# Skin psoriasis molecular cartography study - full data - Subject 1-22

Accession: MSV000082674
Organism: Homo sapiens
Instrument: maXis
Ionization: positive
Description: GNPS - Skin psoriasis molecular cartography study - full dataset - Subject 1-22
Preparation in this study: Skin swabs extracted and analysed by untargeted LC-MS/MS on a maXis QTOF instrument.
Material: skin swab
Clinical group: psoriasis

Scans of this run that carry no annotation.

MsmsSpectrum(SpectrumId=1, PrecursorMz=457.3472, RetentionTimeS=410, msms=[(151.102,11),(275.114,9),(288.253,9),(397.185,10),(423.311,12),(425.205,8),(438.341,8),(442.326,8),(455.152,9),(457.347,100)])

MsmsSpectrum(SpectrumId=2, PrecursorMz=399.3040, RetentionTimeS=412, msms=[(182.088,4),(187.036,5),(296.292,12),(297.300,3),(311.303,6),(381.294,4),(382.294,4),(383.342,5),(397.198,3),(399.305,100)])

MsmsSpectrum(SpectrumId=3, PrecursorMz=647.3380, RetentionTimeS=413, msms=[(239.086,4),(249.128,2),(311.192,2),(527.387,19),(528.398,8),(529.427,3),(567.381,3),(568.390,3),(644.009,2),(647.339,100)])

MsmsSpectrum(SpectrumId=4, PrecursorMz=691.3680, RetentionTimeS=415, msms=[(239.084,1),(245.156,1),(265.094,1),(571.418,7),(572.421,2),(590.432,1),(591.432,1),(592.432,2),(611.475,1),(691.367,100)])

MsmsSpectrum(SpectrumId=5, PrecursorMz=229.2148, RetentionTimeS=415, msms=[(187.170,14),(229.218,100)])

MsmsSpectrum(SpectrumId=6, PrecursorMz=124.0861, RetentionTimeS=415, msms=[(123.095,13),(124.040,7),(124.088,100)])

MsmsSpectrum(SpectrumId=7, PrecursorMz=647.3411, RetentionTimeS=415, msms=[(133.081,2),(141.127,1),(239.087,3),(252.197,1),(297.281,2),(527.391,11),(528.393,4),(567.444,5),(568.449,1),(647.342,100)])

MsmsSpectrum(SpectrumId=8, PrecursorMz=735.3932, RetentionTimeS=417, msms=[(239.086,4),(309.277,2),(377.173,3),(615.440,9),(616.438,2),(634.459,5),(635.458,2),(655.508,6),(697.509,2),(735.393,100)])

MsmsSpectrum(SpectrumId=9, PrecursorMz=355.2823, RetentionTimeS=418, msms=[(77.006,3),(105.033,3),(111.114,4),(117.072,7),(131.091,4),(313.287,4),(331.303,24),(332.307,9),(333.306,5),(355.280,100)])

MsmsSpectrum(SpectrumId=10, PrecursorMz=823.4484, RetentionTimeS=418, msms=[(133.081,5),(491.342,6),(703.492,14),(704.496,7),(721.509,6),(722.508,11),(723.520,5),(743.546,6),(821.516,5),(823.443,100)])

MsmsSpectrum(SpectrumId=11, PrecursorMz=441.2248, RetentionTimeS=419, msms=[(90.063,12),(151.096,18),(184.132,12),(189.163,11),(251.235,13),(323.270,10),(338.311,10),(361.318,16),(439.390,12),(441.227,100)])

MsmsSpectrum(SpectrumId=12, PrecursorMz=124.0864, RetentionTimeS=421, msms=[(124.038,19),(124.086,100)])

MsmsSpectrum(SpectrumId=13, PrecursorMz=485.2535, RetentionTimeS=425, msms=[(195.126,12),(207.074,9),(338.329,4),(376.168,4),(402.198,4),(405.356,6),(449.354,4),(467.341,4),(483.258,6),(485.251,100)])

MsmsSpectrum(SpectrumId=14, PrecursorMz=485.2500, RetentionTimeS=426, msms=[(141.094,3),(195.124,14),(197.126,3),(313.288,3),(330.241,4),(361.260,3),(381.290,4),(401.181,3),(405.309,3),(485.249,100)])

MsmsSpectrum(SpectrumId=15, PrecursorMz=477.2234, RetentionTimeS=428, msms=[(251.048,15),(279.063,34),(280.050,8),(307.104,16),(317.210,6),(363.172,14),(383.302,11),(389.163,12),(419.244,7),(477.218,100)])

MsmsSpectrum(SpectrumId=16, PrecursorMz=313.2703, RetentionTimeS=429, msms=[(95.089,16),(123.121,18),(135.120,17),(161.133,16),(258.122,6),(297.104,22),(299.048,14),(300.068,21),(313.274,100)])

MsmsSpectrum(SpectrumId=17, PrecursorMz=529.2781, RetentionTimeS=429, msms=[(173.092,3),(183.005,2),(187.146,2),(226.098,2),(239.150,6),(258.078,2),(264.206,3),(313.206,2),(450.398,2),(529.278,100)])

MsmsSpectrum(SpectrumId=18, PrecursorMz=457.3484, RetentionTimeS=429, msms=[(91.054,9),(92.056,4),(199.179,3),(200.175,3),(240.176,4),(289.205,5),(353.260,4),(361.332,10),(427.384,4),(457.349,100)])

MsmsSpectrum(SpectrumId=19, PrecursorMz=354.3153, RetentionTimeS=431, msms=[(95.082,11),(120.057,11),(145.104,11),(203.138,11),(287.195,11),(313.291,26),(331.302,54),(332.300,14),(349.310,14),(354.320,100)])

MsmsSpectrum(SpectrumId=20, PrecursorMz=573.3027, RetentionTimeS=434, msms=[(89.058,1),(137.130,1),(177.110,1),(334.162,1),(453.358,1),(470.377,1),(493.343,2),(493.408,2),(494.424,2),(573.306,100)])

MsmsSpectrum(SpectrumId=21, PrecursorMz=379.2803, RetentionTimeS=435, msms=[(199.172,2),(233.077,3),(251.108,4),(260.159,5),(278.124,3),(311.177,5),(361.255,4),(364.399,5),(379.283,100)])

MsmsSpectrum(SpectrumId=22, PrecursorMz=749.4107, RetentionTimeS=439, msms=[(239.083,2),(311.290,1),(629.461,10),(630.463,2),(631.474,1),(645.458,1),(648.477,3),(649.468,2),(669.513,2),(749.408,100)])

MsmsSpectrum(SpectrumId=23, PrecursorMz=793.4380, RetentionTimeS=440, msms=[(201.138,2),(309.288,2),(351.246,2),(408.245,2),(651.418,2),(673.483,11),(674.483,5),(692.513,5),(693.503,7),(793.436,100)])

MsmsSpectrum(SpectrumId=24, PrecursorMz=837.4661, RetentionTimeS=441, msms=[(177.110,3),(327.215,2),(717.508,8),(718.524,10),(719.527,3),(721.488,2),(735.520,3),(736.509,3),(737.528,3),(837.462,100)])

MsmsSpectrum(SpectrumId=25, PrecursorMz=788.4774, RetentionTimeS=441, msms=[(102.068,2),(153.101,2),(363.798,2),(691.494,100),(692.502,33),(693.507,8),(694.525,3)])

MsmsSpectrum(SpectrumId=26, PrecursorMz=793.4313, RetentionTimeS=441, msms=[(310.281,2),(673.489,6),(674.500,4),(691.487,2),(692.506,2),(693.497,7),(694.509,2),(713.541,2),(791.536,2),(793.435,100)])

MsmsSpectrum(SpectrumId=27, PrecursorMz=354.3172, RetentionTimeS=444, msms=[(99.061,13),(131.084,8),(252.293,6),(295.280,7),(313.292,18),(314.298,6),(331.303,100),(332.304,30),(333.302,7),(354.319,54)])

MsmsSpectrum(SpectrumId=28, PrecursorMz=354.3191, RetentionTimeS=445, msms=[(147.084,9),(295.284,6),(311.275,6),(313.289,26),(331.305,73),(332.305,19),(333.313,8),(349.310,8),(350.317,7),(354.318,100)])

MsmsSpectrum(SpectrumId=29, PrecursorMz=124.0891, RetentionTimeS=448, msms=[(107.059,3),(124.086,100)])

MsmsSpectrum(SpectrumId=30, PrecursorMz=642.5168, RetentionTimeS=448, msms=[(89.059,7),(133.087,26),(134.085,5),(177.113,20),(221.138,6),(227.126,7),(625.484,30),(625.530,7),(626.487,12),(642.523,100)])

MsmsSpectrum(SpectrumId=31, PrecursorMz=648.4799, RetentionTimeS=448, msms=[(89.057,8),(133.086,20),(177.112,42),(221.139,13),(333.190,14),(377.209,10),(639.419,9),(645.462,8),(646.477,7),(648.471,100)])

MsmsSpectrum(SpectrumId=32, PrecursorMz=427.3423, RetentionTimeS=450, msms=[(107.026,6),(123.122,8),(159.119,5),(191.174,5),(227.189,5),(324.331,16),(333.220,6),(338.302,6),(425.292,8),(427.345,100)])

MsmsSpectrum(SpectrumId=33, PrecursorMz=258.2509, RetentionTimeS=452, msms=[(91.056,14),(97.103,23),(103.077,27),(121.107,21),(153.129,18),(187.164,14),(218.054,16),(219.111,14),(237.216,25),(258.251,100)])

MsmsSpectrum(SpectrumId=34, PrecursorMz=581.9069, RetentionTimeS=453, msms=[(89.060,32),(117.094,25),(133.086,87),(177.112,100),(311.296,64),(313.299,26),(333.189,35),(573.895,28),(579.409,35),(581.901,59)])

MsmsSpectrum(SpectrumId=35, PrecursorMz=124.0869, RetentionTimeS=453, msms=[(123.090,34),(124.086,100)])

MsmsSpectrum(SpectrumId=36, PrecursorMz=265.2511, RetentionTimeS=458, msms=[(85.065,65),(95.085,88),(137.134,87),(165.159,72),(167.144,69),(174.131,47),(206.093,79),(247.246,100),(248.243,68)])

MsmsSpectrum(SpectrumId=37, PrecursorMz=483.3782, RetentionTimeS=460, msms=[(132.100,7),(181.129,8),(189.125,9),(228.128,8),(254.101,6),(380.387,7),(465.335,6),(481.189,9),(481.364,49),(483.376,100)])

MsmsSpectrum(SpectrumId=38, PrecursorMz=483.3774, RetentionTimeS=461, msms=[(107.086,13),(153.089,11),(193.079,5),(227.126,7),(285.015,7),(341.247,5),(371.261,6),(467.362,8),(481.360,28),(483.376,100)])

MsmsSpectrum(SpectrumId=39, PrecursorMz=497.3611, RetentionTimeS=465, msms=[(143.070,8),(189.104,11),(231.216,8),(239.122,10),(310.193,11),(381.270,49),(382.267,8),(439.321,9),(495.368,100),(497.360,36)])

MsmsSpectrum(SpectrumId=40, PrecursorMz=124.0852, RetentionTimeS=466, msms=[(123.052,3),(123.091,13),(124.033,7),(124.086,100)])

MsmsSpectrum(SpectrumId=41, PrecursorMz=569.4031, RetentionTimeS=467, msms=[(89.057,5),(109.065,5),(219.133,4),(281.202,5),(327.211,6),(421.354,5),(519.396,5),(551.461,6),(566.377,5),(569.410,100)])

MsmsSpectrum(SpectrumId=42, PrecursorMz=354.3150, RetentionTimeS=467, msms=[(95.015,12),(111.061,6),(117.075,8),(147.082,6),(313.288,27),(314.291,7),(331.300,100),(332.303,40),(333.311,9),(354.316,57)])

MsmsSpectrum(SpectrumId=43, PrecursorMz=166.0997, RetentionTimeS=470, msms=[(105.057,4),(124.089,26),(125.082,12),(131.089,12),(166.097,100)])

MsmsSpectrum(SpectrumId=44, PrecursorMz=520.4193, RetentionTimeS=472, msms=[(139.145,11),(188.101,12),(212.143,7),(263.152,6),(309.277,100),(310.282,39),(479.255,8),(482.359,11),(503.414,8),(520.416,52)])

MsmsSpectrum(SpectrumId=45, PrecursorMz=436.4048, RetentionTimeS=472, msms=[(123.077,6),(133.093,6),(195.119,19),(207.096,8),(273.130,7),(280.215,5),(281.123,8),(419.375,100),(420.358,17),(421.376,8)])

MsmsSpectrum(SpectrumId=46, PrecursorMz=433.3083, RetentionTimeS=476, msms=[(147.015,20),(167.085,11),(176.082,11),(215.140,25),(216.147,42),(415.309,11),(415.341,11),(430.290,11),(431.286,14),(433.309,100)])

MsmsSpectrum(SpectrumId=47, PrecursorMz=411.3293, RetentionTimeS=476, msms=[(111.080,4),(123.114,2),(137.099,3),(157.105,3),(174.135,3),(193.157,100),(194.163,11),(269.010,2),(409.329,4),(411.326,19)])

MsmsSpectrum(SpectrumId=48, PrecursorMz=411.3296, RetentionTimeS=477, msms=[(111.078,14),(137.093,5),(151.148,6),(193.157,100),(194.166,6),(207.122,5),(209.100,6),(258.135,7),(282.174,5),(411.329,22)])

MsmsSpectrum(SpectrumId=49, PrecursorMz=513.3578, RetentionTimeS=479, msms=[(115.112,78),(117.089,58),(123.040,17),(157.121,18),(173.154,100),(175.132,45),(211.091,17),(231.194,25),(371.240,21),(513.362,60)])

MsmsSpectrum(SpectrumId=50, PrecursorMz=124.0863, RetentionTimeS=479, msms=[(123.079,4),(124.038,10),(124.087,100),(124.144,2)])

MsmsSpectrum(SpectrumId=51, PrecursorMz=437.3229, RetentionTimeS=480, msms=[(97.098,3),(107.083,4),(123.118,3),(151.119,3),(193.112,5),(219.931,3),(239.240,3),(243.176,2),(307.243,3),(437.325,100)])

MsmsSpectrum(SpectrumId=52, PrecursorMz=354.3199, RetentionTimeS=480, msms=[(99.038,8),(99.063,7),(100.065,7),(313.290,22),(314.295,12),(331.303,83),(332.316,6),(333.300,18),(349.312,9),(354.320,100)])

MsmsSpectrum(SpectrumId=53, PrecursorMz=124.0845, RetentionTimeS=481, msms=[(124.033,11),(124.086,100)])

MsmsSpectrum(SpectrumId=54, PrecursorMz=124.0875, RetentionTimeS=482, msms=[(83.056,4),(107.054,4),(124.085,100)])

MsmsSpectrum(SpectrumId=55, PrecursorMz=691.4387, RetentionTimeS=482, msms=[(183.097,9),(209.077,15),(309.280,9),(385.856,8),(435.200,7),(503.358,12),(505.348,14),(689.466,22),(689.521,19),(691.443,100)])

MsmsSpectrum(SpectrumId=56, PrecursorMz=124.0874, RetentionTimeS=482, msms=[(123.092,3),(124.035,11),(124.086,100)])

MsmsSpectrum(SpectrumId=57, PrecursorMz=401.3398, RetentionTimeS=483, msms=[(184.070,70),(185.128,100),(192.181,68),(205.200,65),(211.146,70),(227.129,51),(271.127,63),(287.130,79),(337.891,56),(356.334,68)])

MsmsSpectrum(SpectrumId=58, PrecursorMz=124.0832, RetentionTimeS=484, msms=[(123.093,4),(124.036,16),(124.087,100),(124.222,1),(124.248,1),(124.263,2)])

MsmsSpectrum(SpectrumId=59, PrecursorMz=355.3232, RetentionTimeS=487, msms=[(96.014,8),(99.057,9),(111.062,8),(117.071,12),(127.096,8),(131.091,13),(313.289,17),(331.303,100),(332.302,47),(350.319,11)])

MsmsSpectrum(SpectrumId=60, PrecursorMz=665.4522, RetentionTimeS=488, msms=[(102.065,13),(140.068,10),(160.121,13),(239.144,9),(279.204,9),(409.208,9),(435.373,9),(643.585,18),(663.450,32),(665.457,100)])

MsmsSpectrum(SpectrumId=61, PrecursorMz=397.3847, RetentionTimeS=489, msms=[(109.098,28),(147.120,19),(161.135,21),(175.114,22),(203.180,17),(229.194,31),(261.266,18),(271.260,17),(287.268,19),(397.387,100)])

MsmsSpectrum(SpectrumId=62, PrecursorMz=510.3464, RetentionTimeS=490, msms=[(133.087,100),(151.112,41),(221.137,31),(243.148,35),(359.279,30),(373.713,35),(453.348,34),(470.396,34),(507.369,32),(507.870,33)])

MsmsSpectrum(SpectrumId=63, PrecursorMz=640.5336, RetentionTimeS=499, msms=[(87.042,21),(95.080,26),(133.085,41),(149.083,22),(177.108,29),(275.174,28),(385.211,29),(623.516,30),(637.470,28),(640.542,100)])

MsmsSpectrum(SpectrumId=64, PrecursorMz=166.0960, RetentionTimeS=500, msms=[(122.091,5),(124.088,21),(125.072,9),(166.097,100)])

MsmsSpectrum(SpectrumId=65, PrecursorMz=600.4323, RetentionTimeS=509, msms=[(81.030,13),(115.111,68),(117.091,28),(173.153,100),(174.157,17),(175.132,17),(214.156,31),(231.195,30),(233.173,23),(289.238,14)])

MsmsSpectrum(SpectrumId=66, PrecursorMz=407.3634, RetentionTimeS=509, msms=[(95.083,74),(110.072,76),(163.146,59),(201.171,68),(227.021,67),(326.293,100),(363.146,82),(391.309,70),(405.223,79),(405.367,59)])

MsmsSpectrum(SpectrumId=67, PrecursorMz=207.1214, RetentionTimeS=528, msms=[(124.083,11),(148.091,12),(149.069,15),(165.117,65),(166.099,11),(189.090,7),(191.054,5),(207.125,100)])

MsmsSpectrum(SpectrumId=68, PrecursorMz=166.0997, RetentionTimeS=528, msms=[(124.090,20),(125.070,10),(125.091,4),(148.086,5),(149.067,4),(166.098,100)])

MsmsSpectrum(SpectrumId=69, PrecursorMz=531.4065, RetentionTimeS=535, msms=[(97.058,14),(97.103,46),(104.999,61),(123.010,19),(273.187,50),(274.194,25),(291.192,28),(292.206,20),(345.205,25),(531.402,100)])

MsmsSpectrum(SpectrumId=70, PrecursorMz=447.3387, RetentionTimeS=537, msms=[(141.163,16),(149.019,20),(168.031,19),(171.142,9),(177.064,12),(183.098,10),(351.269,7),(412.311,8),(415.230,7),(447.340,100)])

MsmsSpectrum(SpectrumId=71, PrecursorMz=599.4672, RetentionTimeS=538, msms=[(163.116,4),(277.177,2),(317.171,5),(411.362,100),(412.367,35),(413.368,7),(599.468,4)])

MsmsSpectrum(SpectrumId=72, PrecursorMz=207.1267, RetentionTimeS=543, msms=[(125.068,9),(165.115,17),(166.100,14),(167.079,6),(167.097,6),(189.095,2),(207.128,100)])

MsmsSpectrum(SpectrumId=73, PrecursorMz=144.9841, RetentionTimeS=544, msms=[(102.075,6),(104.046,10),(121.965,100),(131.961,16),(144.982,21)])

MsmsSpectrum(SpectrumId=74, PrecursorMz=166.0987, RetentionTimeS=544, msms=[(124.087,25),(125.070,1),(148.088,5),(151.010,4),(166.099,100)])

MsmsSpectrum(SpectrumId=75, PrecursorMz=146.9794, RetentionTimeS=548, msms=[(104.046,34),(119.086,16),(123.964,71),(130.027,11),(146.979,100)])

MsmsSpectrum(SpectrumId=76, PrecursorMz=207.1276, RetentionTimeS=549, msms=[(121.075,10),(146.053,16),(148.086,15),(165.085,23),(165.113,100),(166.102,47),(167.127,32),(181.976,17),(190.139,15)])

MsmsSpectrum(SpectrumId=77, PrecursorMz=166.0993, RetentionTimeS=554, msms=[(107.051,3),(124.087,15),(148.092,2),(151.008,4),(166.098,100)])

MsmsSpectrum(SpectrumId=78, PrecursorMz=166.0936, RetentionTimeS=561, msms=[(112.075,15),(123.088,24),(124.065,19),(124.086,100),(136.166,6),(148.085,12)])

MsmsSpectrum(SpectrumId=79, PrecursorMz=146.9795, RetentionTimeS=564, msms=[(87.022,40),(104.051,13),(118.043,11),(123.965,100),(124.970,16),(130.023,27),(146.978,38)])

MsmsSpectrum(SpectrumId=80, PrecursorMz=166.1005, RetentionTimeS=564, msms=[(84.052,15),(124.088,100),(151.012,16)])

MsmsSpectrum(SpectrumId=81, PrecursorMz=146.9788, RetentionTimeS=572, msms=[(88.071,16),(104.048,33),(105.953,14),(122.020,18),(122.969,12),(123.965,100),(130.024,17),(146.978,65)])

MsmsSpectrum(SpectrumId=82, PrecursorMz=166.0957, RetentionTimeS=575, msms=[(124.086,37),(125.082,13),(166.100,100)])

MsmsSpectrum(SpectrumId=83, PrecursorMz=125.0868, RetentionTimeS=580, msms=[(85.043,11),(125.085,100)])

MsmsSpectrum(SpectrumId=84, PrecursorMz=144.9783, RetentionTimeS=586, msms=[(103.954,5),(104.043,28),(121.968,100),(123.960,7),(131.964,12)])
